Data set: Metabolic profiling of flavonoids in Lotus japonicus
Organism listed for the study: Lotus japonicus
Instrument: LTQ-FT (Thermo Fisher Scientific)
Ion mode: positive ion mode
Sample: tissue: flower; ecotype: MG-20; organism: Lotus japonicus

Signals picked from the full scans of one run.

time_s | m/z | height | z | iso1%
1472 | 405.4614 | 1.3e4 | - | -
1472 | 1126.6411 | 1.3e4 | - | -
1472 | 811.3933 | 8.7e3 | - | -
1476 | 411.2489 | 3.6e4 | - | -
1476 | 570.3262 | 2.6e4 | - | -
1476 | 1125.6092 | 5.8e3 | - | -
1479 | 1139.6093 | 3.3e4 | - | -
1479 | 799.2344 | 3.2e4 | - | -
1479 | 595.1539 | 2.8e4 | - | -
1479 | 569.8273 | 2.8e4 | 2 | 54
1479 | 464.2028 | 2.5e4 | - | -
1479 | 399.6285 | 2.2e4 | - | -
1479 | 405.2081 | 1.7e4 | 2 | 57
1479 | 399.6231 | 1.2e4 | - | -
1479 | 569.8189 | 1.1e4 | - | -
1479 | 379.8817 | 6.4e3 | - | -
1479 | 367.2356 | 5.8e3 | - | -
1483 | 405.2030 | 1.0e4 | - | -
1487 | 1124.6103 | 1.1e4 | - | -
1487 | 1103.6630 | 8.9e3 | - | -
1487 | 563.3419 | 6.0e3 | - | -
1490 | 613.1643 | 2.9e4 | 1 | 29
1490 | 308.5733 | 5.7e3 | - | -
1490 | 204.3927 | 4.9e3 | - | -
1493 | 706.2136 | 3.0e4 | - | -
1493 | 1221.4498 | 1.4e4 | 1 | 111
1493 | 540.6123 | 1.3e4 | - | -
1493 | 1123.7397 | 7.9e3 | - | -
1495 | 297.5833 | 2.7e4 | 2 | 29
1495 | 1229.3176 | 1.7e4 | - | -
1495 | 279.1550 | 1.6e4 | - | -
1495 | 551.8543 | 1.2e4 | - | -
1495 | 250.2093 | 1.0e4 | - | -
1495 | 267.2359 | 8.2e3 | - | -
1495 | 207.1592 | 7.6e3 | - | -
1498 | 1189.3245 | 3.5e4 | 1 | 54
1498 | 382.1708 | 1.4e4 | - | -
1498 | 1211.3059 | 1.2e4 | - | -
1498 | 306.5867 | 1.1e4 | 2 | 53
1498 | 224.1856 | 9.6e3 | - | -
1498 | 562.3617 | 5.4e3 | - | -
1500 | 643.1508 | 2.7e4 | - | -
1500 | 387.1262 | 2.1e4 | - | -
1500 | 306.5888 | 2.1e4 | 2 | 29
1500 | 1140.6132 | 1.3e4 | - | -
1500 | 277.1395 | 1.2e4 | - | -
1500 | 1107.4944 | 7.6e3 | 2 | 132
1500 | 1124.7419 | 7.6e3 | - | -
1500 | 679.1183 | 6.2e3 | - | -
1503 | 595.1548 | 4.0e4 | - | -
1503 | 1203.4399 | 2.6e4 | 1 | 61
1503 | 297.5823 | 2.1e4 | 2 | 26
1503 | 597.1724 | 1.7e4 | - | -
1503 | 391.2845 | 8.9e3 | - | -
1503 | 307.0896 | 6.6e3 | - | -
1503 | 551.3421 | 5.3e3 | - | -
1506 | 260.1128 | 3.7e4 | - | -
1506 | 633.1220 | 1.9e4 | - | -
1506 | 1230.3212 | 1.3e4 | - | -
1506 | 204.3936 | 6.7e3 | - | -
1508 | 294.2640 | 2.2e4 | - | -
1508 | 623.1452 | 9.0e3 | - | -
1508 | 635.1449 | 8.2e3 | - | -
1508 | 308.0006 | 7.5e3 | - | -
1511 | 577.1554 | 2.1e4 | - | -
1511 | 551.8546 | 1.7e4 | - | -
1511 | 249.2037 | 1.3e4 | - | -
1511 | 651.1325 | 1.3e4 | - | -
1511 | 367.5639 | 5.9e3 | - | -
1513 | 811.9193 | 3.5e4 | - | -
1513 | 280.9193 | 8.4e3 | - | -
1513 | 203.0938 | 4.9e3 | - | -
1516 | 331.1024 | 1.7e4 | - | -
1516 | 959.1729 | 1.7e4 | 1 | 47
1516 | 1212.3105 | 8.3e3 | - | -
1516 | 270.1384 | 4.6e3 | - | -
1516 | 317.5817 | 3.8e3 | - | -
1518 | 1146.7543 | 1.9e4 | - | -
1518 | 284.1105 | 9.8e3 | - | -
1518 | 207.1592 | 7.6e3 | - | -
1518 | 619.1528 | 7.0e3 | - | -
1518 | 308.5754 | 6.5e3 | - | -
1518 | 298.0858 | 6.3e3 | - | -
1518 | 235.1785 | 6.0e3 | - | -
1518 | 317.5792 | 5.3e3 | - | -
1521 | 854.2290 | 1.9e4 | 1 | 34
1521 | 378.0294 | 1.8e4 | - | -
1521 | 610.2713 | 9.3e3 | - | -
1521 | 551.3436 | 6.4e3 | - | -
1521 | 305.1393 | 4.6e3 | - | -
1521 | 204.3925 | 4.1e3 | - | -
1523 | 516.1760 | 2.2e4 | - | -
1523 | 368.0954 | 1.4e4 | - | -
1523 | 203.0953 | 5.8e3 | - | -
1526 | 363.1400 | 2.2e4 | - | -
1529 | 266.2326 | 4.3e4 | - | -
1529 | 377.0416 | 2.0e4 | - | -
1529 | 405.2076 | 1.5e4 | - | -
1529 | 277.1395 | 1.4e4 | - | -
1529 | 224.1857 | 5.7e3 | - | -
